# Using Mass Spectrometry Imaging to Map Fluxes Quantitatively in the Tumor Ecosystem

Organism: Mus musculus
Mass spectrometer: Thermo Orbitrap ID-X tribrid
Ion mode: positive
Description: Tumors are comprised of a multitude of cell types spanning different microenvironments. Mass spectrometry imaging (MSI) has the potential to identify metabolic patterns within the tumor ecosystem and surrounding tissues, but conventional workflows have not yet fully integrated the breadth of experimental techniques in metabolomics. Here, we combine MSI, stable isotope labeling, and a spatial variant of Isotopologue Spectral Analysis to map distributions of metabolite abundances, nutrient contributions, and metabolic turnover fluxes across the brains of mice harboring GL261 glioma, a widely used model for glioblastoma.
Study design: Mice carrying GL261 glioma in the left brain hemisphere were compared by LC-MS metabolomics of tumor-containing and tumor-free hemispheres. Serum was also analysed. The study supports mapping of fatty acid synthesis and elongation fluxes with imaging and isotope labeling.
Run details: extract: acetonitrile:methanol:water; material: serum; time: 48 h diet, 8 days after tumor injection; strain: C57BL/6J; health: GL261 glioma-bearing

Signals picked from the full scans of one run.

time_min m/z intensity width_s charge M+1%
15.24 183.113 3.8e3 36 - -
15.24 187.097 3.7e3 21 - -
15.24 157.086 3.3e3 23 - -
15.28 234.918 3.9e3 39 - -
15.28 198.948 3.6e3 39 - -
15.32 453.344 4.9e3 14 - -
15.32 163.087 4.7e3 34 - -
15.32 388.183 4.5e3 30 - -
15.32 435.930 4.3e3 38 - -
15.32 291.272 3.9e3 23 - -
15.32 237.148 3.7e3 23 - -
15.36 155.082 4.1e3 29 - -
15.36 134.060 3.8e3 59 - -
15.36 375.921 3.7e3 52 - -
15.40 454.858 4.5e3 32 - -
15.40 259.975 4.3e3 27 - -
15.43 165.055 4.8e3 72 - -
15.43 149.096 4.4e3 68 - -
15.43 131.082 3.8e3 23 - -
15.51 211.169 3.8e3 36 - -
15.55 85.040 3.9e3 18 - -
15.59 704.863 2.2e4 88 - -
15.59 72.044 4.8e3 18 - -
15.59 212.164 4.2e3 45 - -
15.62 528.899 6.6e4 88 - -
15.62 95.997 3.8e3 45 - -
15.66 376.893 6.7e4 95 - -
15.66 552.857 3.7e4 91 - -
15.66 726.845 3.1e4 91 - -
15.66 728.821 1.3e4 84 - -
15.66 326.147 4.4e3 88 - -
15.70 770.777 3.9e3 16 - -
15.77 146.984 4.4e3 27 - -
15.81 157.097 3.7e3 25 - -
